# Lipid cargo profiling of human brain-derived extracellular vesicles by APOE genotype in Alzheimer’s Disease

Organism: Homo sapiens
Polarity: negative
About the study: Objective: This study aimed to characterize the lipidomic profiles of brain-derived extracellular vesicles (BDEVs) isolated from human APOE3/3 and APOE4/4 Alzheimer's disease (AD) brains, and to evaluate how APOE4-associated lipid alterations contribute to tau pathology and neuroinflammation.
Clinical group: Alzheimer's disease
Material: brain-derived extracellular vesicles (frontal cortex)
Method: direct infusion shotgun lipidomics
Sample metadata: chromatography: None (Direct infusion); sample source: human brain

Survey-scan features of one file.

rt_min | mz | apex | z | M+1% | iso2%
1.60 | 814.562 | 5.6e5 | 1 | 45 | -
1.60 | 792.532 | 5.5e5 | 1 | 49 | -
1.60 | 816.577 | 5.2e5 | 1 | 52 | 15
1.60 | 737.538 | 5.2e5 | - | - | -
1.60 | 760.513 | 5.0e5 | 1 | 48 | -
1.60 | 812.546 | 4.9e5 | 1 | 59 | -
1.60 | 750.545 | 4.8e5 | - | - | -
1.60 | 775.550 | 4.5e5 | - | - | -
1.60 | 909.550 | 4.5e5 | - | - | -
1.60 | 784.551 | 4.4e5 | 1 | 41 | -
1.60 | 972.835 | 4.4e5 | 1 | 19 | -
1.60 | 863.658 | 4.2e5 | - | - | -
1.60 | 849.643 | 4.1e5 | 1 | 37 | -
1.60 | 767.520 | 4.0e5 | 1 | 57 | 22
1.60 | 808.549 | 3.7e5 | 1 | 46 | 22
1.60 | 592.949 | 3.6e5 | - | - | -
1.60 | 820.854 | 3.5e5 | - | - | -
1.60 | 832.551 | 3.3e5 | 1 | 56 | -
1.60 | 607.362 | 3.1e5 | 1 | 28 | 34
1.60 | 601.323 | 3.0e5 | 1 | 33 | -
1.60 | 679.508 | 2.9e5 | 1 | 58 | -
1.60 | 821.567 | 2.9e5 | 1 | 54 | -
1.60 | 778.577 | 2.8e5 | 1 | 59 | -
1.60 | 811.532 | 2.8e5 | - | - | -
1.60 | 921.655 | 2.8e5 | - | - | -
1.60 | 563.336 | 2.8e5 | 1 | 35 | 33
1.60 | 800.545 | 2.7e5 | - | - | -
1.60 | 879.608 | 2.6e5 | - | - | -
1.60 | 693.471 | 2.5e5 | - | - | -
1.60 | 696.607 | 2.5e5 | - | - | -
1.60 | 744.556 | 2.5e5 | - | - | -
1.60 | 913.582 | 2.5e5 | 1 | 59 | -
1.60 | 712.487 | 2.5e5 | - | - | -
1.60 | 758.535 | 2.5e5 | - | - | -
1.60 | 726.502 | 2.5e5 | 2 | 83 | -
1.60 | 936.940 | 2.4e5 | - | - | -
1.60 | 699.497 | 2.4e5 | 1 | 47 | -
1.60 | 695.415 | 2.4e5 | - | - | -
1.60 | 852.576 | 2.4e5 | 1 | 53 | -
1.60 | 780.533 | 2.3e5 | 1 | 49 | 41
1.60 | 713.494 | 2.3e5 | 2 | 75 | -
1.60 | 833.519 | 2.2e5 | - | - | -
1.60 | 918.836 | 2.2e5 | - | - | -
1.60 | 724.487 | 2.2e5 | 2 | 92 | -
1.60 | 836.580 | 2.2e5 | - | - | -
1.60 | 818.533 | 2.2e5 | 1 | 48 | -
1.60 | 825.549 | 2.1e5 | - | - | -
1.60 | 762.522 | 2.1e5 | - | - | -
1.60 | 802.518 | 2.1e5 | - | - | -
1.60 | 866.593 | 2.0e5 | 1 | 54 | -
1.60 | 795.519 | 1.9e5 | 1 | 31 | -
1.60 | 727.548 | 1.9e5 | - | - | -
1.60 | 876.625 | 1.9e5 | 1 | 51 | -
1.60 | 819.519 | 1.9e5 | 1 | 78 | -
1.60 | 675.942 | 1.8e5 | 1 | 63 | -
1.60 | 739.441 | 1.8e5 | - | - | -
1.60 | 846.551 | 1.8e5 | - | - | -
1.60 | 858.660 | 1.8e5 | 1 | 80 | -
1.60 | 630.541 | 4.9e5 | - | - | -
1.60 | 931.520 | 2.5e5 | - | - | -
1.60 | 862.636 | 2.3e5 | - | - | -
1.60 | 716.524 | 2.1e5 | 1 | 48 | -
1.60 | 600.495 | 2.0e5 | - | - | -
1.60 | 846.642 | 1.8e5 | - | - | -
1.62 | 796.561 | 2.8e5 | - | - | -
1.62 | 659.947 | 2.7e5 | - | - | -
1.62 | 870.948 | 2.2e5 | - | - | -
1.62 | 725.997 | 2.1e5 | - | - | -
1.65 | 559.953 | 5.0e5 | - | - | -
1.65 | 609.950 | 3.9e5 | - | - | -
1.65 | 642.946 | 3.5e5 | - | - | -
1.65 | 576.954 | 2.5e5 | - | - | -
1.65 | 792.937 | 2.4e5 | - | - | -
1.65 | 775.936 | 2.2e5 | - | - | -
1.65 | 725.939 | 2.0e5 | - | - | -
1.65 | 992.925 | 1.9e5 | - | - | -
1.73 | 836.539 | 1.2e6 | - | - | -
1.73 | 810.529 | 5.2e5 | - | - | -
1.73 | 814.562 | 5.1e5 | - | - | -
1.73 | 747.498 | 2.9e5 | - | - | -
1.73 | 651.388 | 2.9e5 | - | - | -
1.73 | 891.645 | 2.9e5 | - | - | -
1.73 | 817.580 | 2.7e5 | - | - | -
1.73 | 888.567 | 2.7e5 | - | - | -
1.73 | 862.554 | 2.4e5 | - | - | -
1.73 | 693.472 | 2.4e5 | - | - | -
1.73 | 699.498 | 2.3e5 | - | - | -
1.73 | 696.607 | 2.2e5 | - | - | -
1.73 | 702.517 | 2.2e5 | - | - | -
1.73 | 726.502 | 2.0e5 | 2 | 81 | -
1.73 | 673.482 | 2.0e5 | - | - | -
1.73 | 840.574 | 1.8e5 | - | - | -
1.73 | 866.593 | 1.8e5 | - | - | -
1.73 | 904.655 | 1.8e5 | - | - | -
1.73 | 796.561 | 2.9e5 | - | - | -
1.75 | 812.546 | 4.9e5 | - | - | -
1.75 | 815.565 | 2.4e5 | - | - | -
1.75 | 725.494 | 2.4e5 | - | - | -
1.75 | 737.494 | 2.1e5 | - | - | -
1.75 | 712.487 | 2.0e5 | - | - | -
1.80 | 754.942 | 2.0e5 | - | - | -
1.80 | 654.948 | 1.9e5 | - | - | -
1.80 | 920.926 | 1.8e5 | - | - | -
1.80 | 847.646 | 5.7e5 | - | - | -
1.80 | 893.623 | 5.5e5 | - | - | -
1.80 | 793.600 | 5.4e5 | 1 | 45 | -
1.80 | 861.643 | 5.1e5 | - | - | -
1.80 | 792.532 | 5.0e5 | - | - | -
1.80 | 823.583 | 4.7e5 | - | - | -
1.80 | 849.642 | 3.9e5 | - | - | -
1.80 | 874.655 | 3.1e5 | - | - | -
1.80 | 816.532 | 3.0e5 | - | - | -
1.80 | 936.940 | 2.4e5 | - | - | -
1.80 | 761.517 | 2.3e5 | - | - | -
1.80 | 888.669 | 2.0e5 | - | - | -
1.80 | 941.806 | 1.9e5 | - | - | -
1.82 | 820.934 | 1.8e5 | - | - | -
1.84 | 892.931 | 1.8e5 | - | - | -
1.87 | 797.567 | 2.0e5 | - | - | -
1.87 | 556.317 | 1.9e5 | - | - | -
1.88 | 788.545 | 8.4e6 | 1 | 47 | 10
1.88 | 885.550 | 7.2e6 | 1 | 50 | 15
1.88 | 794.548 | 5.9e6 | 1 | 48 | -
1.88 | 834.530 | 5.3e6 | 1 | 67 | 27
1.88 | 888.624 | 2.9e6 | 1 | 57 | 18
1.88 | 986.839 | 2.7e6 | 1 | 18 | -
1.88 | 768.532 | 2.4e6 | 1 | 48 | 33
1.88 | 904.619 | 2.3e6 | 1 | 52 | -
1.88 | 765.569 | 2.1e6 | 1 | 44 | 27
1.88 | 952.837 | 2.1e6 | 1 | 18 | -
1.88 | 786.530 | 2.1e6 | 1 | 46 | -
1.88 | 906.635 | 1.8e6 | 1 | 49 | 13
1.88 | 773.535 | 1.4e6 | 1 | 39 | 27
1.88 | 838.561 | 1.4e6 | 1 | 52 | 15
1.88 | 682.591 | 1.3e6 | - | - | -
1.88 | 902.640 | 1.1e6 | 1 | 56 | 16
1.88 | 747.519 | 1.0e6 | 1 | 36 | -
1.88 | 892.619 | 1.0e6 | - | - | -
1.88 | 822.580 | 9.8e5 | - | - | -
1.88 | 860.639 | 9.0e5 | - | - | -
1.88 | 766.517 | 8.3e5 | 1 | 45 | -
1.88 | 918.635 | 8.1e5 | 1 | 54 | -
1.88 | 797.548 | 7.4e5 | 1 | 18 | -
1.88 | 857.519 | 7.0e5 | 1 | 49 | 22
1.88 | 920.848 | 6.3e5 | 1 | 18 | -
1.88 | 932.651 | 6.3e5 | 1 | 56 | -
1.88 | 883.535 | 6.3e5 | 1 | 51 | -
1.88 | 848.545 | 6.2e5 | 1 | 54 | 14
1.88 | 771.518 | 6.1e5 | 1 | 40 | -
1.88 | 810.529 | 5.8e5 | 1 | 41 | -
1.88 | 862.655 | 5.7e5 | 1 | 61 | -
1.88 | 844.644 | 5.6e5 | 1 | 58 | -
1.88 | 701.513 | 5.5e5 | 1 | 47 | -
1.88 | 863.566 | 5.5e5 | 1 | 50 | -
1.88 | 812.546 | 5.1e5 | 1 | 46 | -
1.88 | 816.577 | 5.0e5 | 1 | 54 | -
1.88 | 814.562 | 5.0e5 | 1 | 61 | -
1.88 | 916.656 | 4.9e5 | 1 | 59 | -
1.88 | 760.513 | 4.9e5 | - | - | -
1.88 | 820.564 | 4.9e5 | 1 | 54 | 32
1.88 | 878.604 | 4.8e5 | 1 | 51 | -
1.88 | 824.546 | 4.7e5 | 1 | 53 | -
1.88 | 671.268 | 4.6e5 | 1 | 44 | -
1.88 | 920.651 | 4.5e5 | 1 | 60 | -
1.88 | 745.504 | 4.4e5 | 1 | 48 | 72
1.88 | 737.538 | 4.3e5 | 1 | 42 | 29
1.88 | 861.551 | 4.1e5 | 1 | 74 | -
1.88 | 909.551 | 4.0e5 | 1 | 53 | -
1.88 | 848.639 | 3.9e5 | - | - | -
1.88 | 820.854 | 3.8e5 | - | - | -
1.88 | 784.550 | 3.7e5 | 1 | 49 | -
1.88 | 740.501 | 3.5e5 | 1 | 42 | 38
1.88 | 824.576 | 3.1e5 | 1 | 51 | -
1.88 | 651.388 | 3.1e5 | - | - | -
1.88 | 808.549 | 3.0e5 | 1 | 56 | -
1.88 | 832.551 | 3.0e5 | 1 | 46 | -
1.88 | 601.323 | 2.9e5 | 1 | 33 | -
1.88 | 607.362 | 2.9e5 | 1 | 33 | -
1.88 | 679.508 | 2.8e5 | 1 | 50 | 34
1.88 | 573.485 | 2.7e5 | - | - | -
1.88 | 913.582 | 2.6e5 | 1 | 47 | -
1.88 | 563.336 | 2.6e5 | 1 | 38 | -
1.88 | 931.520 | 2.5e5 | - | - | -
1.88 | 629.492 | 2.5e5 | 1 | 43 | 43
1.88 | 742.540 | 2.5e5 | - | - | -
1.88 | 833.519 | 2.4e5 | - | - | -
1.88 | 699.497 | 2.4e5 | 1 | 43 | -
1.88 | 844.564 | 2.4e5 | - | - | -
1.88 | 758.535 | 2.3e5 | - | - | -
1.88 | 695.415 | 2.3e5 | 1 | 43 | -
1.88 | 802.560 | 2.3e5 | 1 | 42 | -
1.88 | 846.551 | 2.3e5 | 1 | 51 | -
1.88 | 767.543 | 2.3e5 | - | - | -
1.88 | 793.536 | 2.2e5 | - | - | -
1.88 | 918.836 | 2.2e5 | - | - | -
1.88 | 693.472 | 2.2e5 | 1 | 37 | -
1.88 | 727.548 | 2.2e5 | - | - | -
1.88 | 800.545 | 2.2e5 | - | - | -
1.88 | 866.592 | 2.1e5 | - | - | -
1.88 | 769.503 | 2.1e5 | - | - | -
1.88 | 751.549 | 2.1e5 | - | - | -
1.88 | 724.487 | 2.1e5 | 2 | 82 | -
1.88 | 806.547 | 2.0e5 | - | - | -
1.88 | 852.576 | 2.0e5 | 1 | 57 | -
1.88 | 858.660 | 2.0e5 | 1 | 75 | -
1.88 | 886.608 | 1.9e5 | 1 | 58 | -
1.88 | 862.637 | 1.9e5 | - | - | -
1.88 | 933.536 | 1.9e5 | - | - | -
1.88 | 836.579 | 1.9e5 | - | - | -
1.88 | 712.487 | 1.8e5 | 2 | 96 | -
1.88 | 739.441 | 1.8e5 | 1 | 48 | -
1.89 | 629.548 | 5.8e5 | - | - | -
1.89 | 684.588 | 3.9e5 | - | - | -
1.89 | 780.533 | 2.7e5 | - | - | -
1.89 | 725.494 | 2.6e5 | 2 | 83 | -
1.89 | 870.948 | 2.2e5 | - | - | -
1.89 | 656.576 | 2.1e5 | - | - | -
1.89 | 675.942 | 2.0e5 | - | - | -
1.89 | 604.516 | 1.9e5 | - | - | -
1.89 | 836.945 | 1.9e5 | - | - | -
1.89 | 684.607 | 1.8e5 | - | - | -
1.94 | 565.439 | 2.3e5 | - | - | -
2.02 | 887.557 | 1.3e6 | 1 | 21 | -
2.02 | 836.539 | 1.3e6 | - | - | -
2.02 | 790.552 | 8.1e5 | 1 | 10 | -
2.02 | 824.546 | 4.8e5 | - | - | -
2.02 | 909.550 | 4.7e5 | 1 | 64 | -
2.02 | 808.550 | 3.8e5 | - | - | -
2.02 | 884.539 | 3.5e5 | - | - | -
2.02 | 864.570 | 3.3e5 | 1 | 21 | -
2.02 | 832.550 | 3.2e5 | - | - | -
2.02 | 879.608 | 2.9e5 | - | - | -
2.02 | 725.494 | 2.6e5 | - | - | -
2.02 | 846.549 | 2.6e5 | - | - | -
2.02 | 702.517 | 2.5e5 | - | - | -
2.02 | 876.625 | 2.4e5 | - | - | -
2.02 | 727.509 | 2.1e5 | - | - | -
2.02 | 776.561 | 2.1e5 | - | - | -
2.02 | 762.522 | 2.0e5 | 1 | 30 | -
2.02 | 866.593 | 2.0e5 | - | - | -
2.02 | 712.989 | 1.9e5 | - | - | -
2.02 | 835.627 | 1.9e5 | - | - | -
2.02 | 933.535 | 1.8e5 | - | - | -
2.02 | 657.523 | 1.8e5 | - | - | -
2.02 | 925.927 | 1.8e5 | - | - | -
2.10 | 920.926 | 2.7e5 | - | - | -
2.10 | 720.940 | 2.3e5 | - | - | -
2.14 | 820.934 | 2.7e5 | - | - | -
2.14 | 744.555 | 2.6e5 | 1 | 38 | -
2.14 | 854.935 | 2.1e5 | - | - | -
2.15 | 815.565 | 2.4e5 | - | - | -
2.18 | 625.944 | 3.3e5 | - | - | -
2.18 | 975.923 | 3.1e5 | - | - | -
2.18 | 761.517 | 2.1e5 | - | - | -
2.18 | 584.952 | 2.1e5 | - | - | -
2.18 | 846.641 | 2.1e5 | - | - | -
2.18 | 864.651 | 1.9e5 | - | - | -
2.18 | 739.441 | 1.9e5 | - | - | -
2.18 | 902.607 | 1.8e5 | - | - | -
2.22 | 941.806 | 2.1e5 | - | - | -
2.23 | 885.550 | 8.3e6 | 1 | 49 | 14
2.23 | 788.545 | 7.5e6 | 1 | 46 | 7
2.23 | 794.548 | 7.5e6 | 1 | 46 | 28
2.23 | 600.513 | 6.4e6 | 1 | 43 | 30
2.23 | 834.530 | 4.4e6 | 1 | 78 | 24
2.23 | 888.624 | 3.5e6 | 1 | 53 | 18
2.23 | 768.532 | 3.2e6 | 1 | 45 | 29
2.23 | 565.439 | 3.1e6 | 1 | 38 | 35
2.23 | 765.569 | 2.8e6 | 1 | 48 | 24
2.23 | 904.619 | 2.5e6 | 1 | 57 | -
2.23 | 906.635 | 2.2e6 | 1 | 51 | 14
2.23 | 786.530 | 1.9e6 | 1 | 48 | -
2.23 | 628.544 | 1.6e6 | 1 | 38 | 29
2.23 | 682.591 | 1.5e6 | 1 | 42 | -
2.23 | 773.535 | 1.5e6 | 1 | 41 | -
2.23 | 892.619 | 1.3e6 | 1 | 46 | 12
2.23 | 902.640 | 1.3e6 | 1 | 54 | 17
2.23 | 838.561 | 1.2e6 | - | - | -
2.23 | 822.579 | 1.2e6 | 1 | 56 | 31
2.23 | 860.639 | 1.1e6 | 1 | 63 | 17
2.23 | 747.519 | 9.2e5 | 1 | 54 | -
2.23 | 918.635 | 9.2e5 | 1 | 63 | -
2.23 | 766.517 | 9.0e5 | 1 | 41 | 26
2.23 | 598.497 | 8.6e5 | 1 | 42 | 27
2.23 | 857.519 | 8.2e5 | 1 | 45 | 17
2.23 | 862.655 | 8.0e5 | 1 | 58 | -
2.23 | 572.481 | 8.0e5 | 1 | 37 | 26
2.23 | 932.651 | 7.9e5 | 1 | 59 | 19
2.23 | 847.646 | 7.8e5 | 1 | 18 | 57
2.23 | 883.535 | 7.2e5 | 1 | 42 | -
2.23 | 844.644 | 7.0e5 | 1 | 56 | -
2.23 | 586.497 | 6.6e5 | - | - | -
2.23 | 692.943 | 6.5e5 | - | - | -
2.23 | 916.656 | 6.3e5 | 1 | 62 | -
2.23 | 793.600 | 6.3e5 | 1 | 48 | 30
2.23 | 863.566 | 6.2e5 | 1 | 61 | -
2.23 | 792.532 | 6.0e5 | 1 | 53 | -
2.23 | 820.564 | 5.6e5 | 1 | 56 | 25
2.23 | 597.429 | 5.6e5 | 1 | 39 | -
2.23 | 771.519 | 5.5e5 | 1 | 46 | -
2.23 | 737.538 | 5.5e5 | 1 | 38 | 29
2.23 | 766.539 | 5.3e5 | 1 | 36 | -
2.23 | 810.529 | 5.3e5 | 1 | 46 | -
2.23 | 701.513 | 5.3e5 | 1 | 38 | -
2.23 | 861.551 | 5.2e5 | 1 | 37 | -
2.23 | 878.604 | 5.1e5 | 1 | 59 | -
2.23 | 814.562 | 5.0e5 | 1 | 42 | -
2.23 | 848.545 | 5.0e5 | 1 | 72 | -
2.23 | 750.545 | 4.7e5 | 1 | 42 | -
2.23 | 760.513 | 4.6e5 | - | - | -
2.23 | 816.577 | 4.6e5 | - | - | -
2.23 | 745.504 | 4.5e5 | 1 | 38 | 61
2.23 | 726.545 | 4.4e5 | 1 | 55 | -
2.23 | 812.546 | 4.4e5 | 1 | 60 | -
2.23 | 824.546 | 4.4e5 | 1 | 51 | -
2.23 | 925.927 | 4.2e5 | - | - | -
2.23 | 784.550 | 4.1e5 | - | - | -
2.23 | 584.518 | 4.1e5 | 1 | 26 | -
2.23 | 848.639 | 4.1e5 | - | - | -
2.23 | 909.551 | 4.1e5 | 1 | 64 | -
2.23 | 740.501 | 3.8e5 | 1 | 38 | 35
2.23 | 875.930 | 3.7e5 | 1 | 38 | -
2.23 | 844.563 | 3.6e5 | 1 | 40 | 71
2.23 | 700.529 | 3.5e5 | - | - | -
2.23 | 874.655 | 3.5e5 | - | - | -
2.23 | 809.938 | 3.4e5 | - | - | -
2.23 | 808.549 | 3.2e5 | 1 | 46 | -
2.23 | 679.508 | 3.1e5 | 1 | 65 | 30
2.23 | 992.925 | 2.9e5 | - | - | -
2.23 | 806.547 | 2.8e5 | 1 | 44 | -
2.23 | 816.532 | 2.8e5 | 1 | 48 | -
2.23 | 931.520 | 2.7e5 | - | - | -
2.23 | 563.336 | 2.6e5 | - | - | -
2.23 | 942.927 | 2.6e5 | - | - | -
2.23 | 656.576 | 2.6e5 | - | - | -
2.23 | 833.519 | 2.5e5 | - | - | -
2.23 | 797.567 | 2.5e5 | - | - | -
2.23 | 778.577 | 2.4e5 | 1 | 66 | 46
2.23 | 693.471 | 2.4e5 | - | - | -
2.23 | 826.517 | 2.4e5 | 1 | 59 | -
2.23 | 725.494 | 2.4e5 | 2 | 85 | -
2.23 | 685.592 | 2.4e5 | - | - | -
2.23 | 800.545 | 2.4e5 | 1 | 46 | -
2.23 | 840.575 | 2.4e5 | 1 | 54 | -
2.23 | 742.540 | 2.3e5 | 1 | 60 | -
2.23 | 762.522 | 2.3e5 | 1 | 49 | 48
2.23 | 913.582 | 2.3e5 | 1 | 59 | -
2.23 | 802.560 | 2.2e5 | - | - | -
2.23 | 780.533 | 2.2e5 | 1 | 54 | 35
2.23 | 876.625 | 2.2e5 | 1 | 52 | -
2.23 | 696.607 | 2.2e5 | - | - | -
2.23 | 643.448 | 2.2e5 | - | - | -
2.23 | 886.608 | 2.2e5 | - | - | -
2.23 | 759.519 | 2.2e5 | - | - | -
2.23 | 859.934 | 2.1e5 | - | - | -
2.23 | 770.954 | 2.1e5 | - | - | -
2.23 | 836.579 | 2.1e5 | - | - | -
2.23 | 680.576 | 2.1e5 | 1 | 64 | -
2.23 | 954.929 | 2.0e5 | - | - | -
2.23 | 588.494 | 2.0e5 | - | - | -
2.23 | 699.497 | 2.0e5 | - | - | -
2.23 | 802.518 | 2.0e5 | 1 | 45 | -
2.23 | 852.576 | 2.0e5 | 1 | 52 | -
2.23 | 724.487 | 2.0e5 | - | - | -
2.23 | 858.660 | 2.0e5 | 1 | 57 | -
2.23 | 758.935 | 2.0e5 | - | - | -
2.23 | 933.536 | 1.9e5 | 1 | 46 | -
2.23 | 792.554 | 1.9e5 | - | - | -
2.23 | 991.918 | 1.9e5 | - | - | -
2.23 | 712.487 | 1.8e5 | - | - | -
2.23 | 581.434 | 1.8e5 | - | - | -
2.23 | 728.562 | 1.8e5 | - | - | -
2.23 | 866.592 | 1.8e5 | 1 | 57 | -
2.23 | 795.519 | 1.8e5 | - | - | -
2.26 | 724.989 | 2.2e5 | - | - | -
2.26 | 713.494 | 2.1e5 | 1 | 49 | -
2.39 | 654.948 | 3.3e5 | - | - | -
2.39 | 954.929 | 1.9e5 | - | - | -
2.40 | 820.934 | 3.1e5 | 1 | 18 | -
2.40 | 754.942 | 3.1e5 | 1 | 23 | -
2.40 | 720.940 | 2.7e5 | 1 | 23 | -
2.40 | 854.935 | 2.5e5 | - | - | -
2.40 | 796.561 | 2.4e5 | - | - | -
2.40 | 986.917 | 1.9e5 | - | - | -
2.42 | 709.944 | 5.8e5 | - | - | -
2.47 | 609.950 | 9.7e5 | - | - | -
2.47 | 559.953 | 9.3e5 | - | - | -
2.47 | 790.554 | 8.5e5 | - | - | -
2.47 | 742.940 | 7.7e5 | - | - | -
2.47 | 592.949 | 6.8e5 | - | - | -
2.47 | 792.937 | 6.7e5 | - | - | -
2.47 | 659.947 | 6.6e5 | - | - | -
2.47 | 775.936 | 6.4e5 | - | - | -
2.47 | 825.933 | 5.7e5 | - | - | -
2.47 | 842.934 | 5.1e5 | - | - | -
2.47 | 576.954 | 4.9e5 | - | - | -
2.47 | 725.939 | 4.8e5 | - | - | -
2.47 | 875.930 | 4.8e5 | - | - | -
2.47 | 892.931 | 4.4e5 | - | - | -
2.47 | 684.588 | 4.3e5 | - | - | -
